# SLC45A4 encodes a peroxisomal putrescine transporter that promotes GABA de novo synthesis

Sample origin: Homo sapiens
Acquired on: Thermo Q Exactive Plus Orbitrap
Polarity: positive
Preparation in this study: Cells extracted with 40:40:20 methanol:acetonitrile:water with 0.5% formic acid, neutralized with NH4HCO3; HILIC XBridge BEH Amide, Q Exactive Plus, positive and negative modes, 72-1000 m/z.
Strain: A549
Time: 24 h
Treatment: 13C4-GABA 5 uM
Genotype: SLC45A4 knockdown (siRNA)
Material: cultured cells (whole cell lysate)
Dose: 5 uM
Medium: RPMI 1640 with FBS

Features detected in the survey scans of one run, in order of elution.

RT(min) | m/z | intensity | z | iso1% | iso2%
8.80 | 546.059 | 3.5e4 | - | - | -
8.81 | 230.051 | 1.6e5 | 1 | 13 | -
8.81 | 377.023 | 1.1e5 | - | - | -
8.81 | 502.096 | 9.4e4 | - | - | -
8.81 | 518.060 | 7.0e4 | - | - | -
8.81 | 524.078 | 6.0e4 | - | - | -
8.81 | 211.056 | 5.3e4 | - | - | -
8.81 | 371.007 | 5.0e4 | - | - | -
8.81 | 339.077 | 4.4e4 | - | - | -
8.81 | 431.027 | 4.4e4 | - | - | -
8.81 | 540.043 | 4.3e4 | - | - | -
8.81 | 207.998 | 3.6e4 | - | - | -
8.81 | 91.053 | 3.3e4 | - | - | -
8.81 | 246.028 | 2.3e5 | - | - | -
8.81 | 317.082 | 1.3e5 | 1 | 18 | -
8.81 | 480.113 | 1.2e5 | - | - | -
8.81 | 339.064 | 9.1e4 | - | - | -
8.81 | 139.018 | 4.1e4 | - | - | -
8.81 | 97.992 | 3.3e4 | - | - | -
8.81 | 412.033 | 3.3e4 | - | - | -
8.83 | 176.084 | 1.4e5 | - | - | -
8.83 | 170.042 | 1.2e5 | - | - | -
8.83 | 85.077 | 6.1e4 | - | - | -
8.83 | 131.034 | 3.8e4 | - | - | -
8.83 | 245.042 | 3.3e4 | - | - | -
8.83 | 257.099 | 3.2e4 | - | - | -
8.83 | 155.042 | 3.9e4 | - | - | -
8.83 | 234.181 | 3.2e4 | - | - | -
8.83 | 252.082 | 3.1e4 | - | - | -
8.84 | 210.183 | 7.5e4 | - | - | -
8.84 | 115.118 | 5.5e4 | - | - | -
8.84 | 678.088 | 4.2e4 | - | - | -
8.84 | 234.613 | 3.7e4 | - | - | -
8.84 | 138.091 | 3.2e4 | - | - | -
8.84 | 237.196 | 3.1e4 | - | - | -
8.84 | 515.073 | 1.8e5 | 1 | 18 | -
8.84 | 365.105 | 6.8e4 | - | - | -
8.84 | 117.066 | 6.6e4 | - | - | -
8.84 | 499.094 | 4.8e4 | - | - | -
8.85 | 477.113 | 7.7e4 | - | - | -
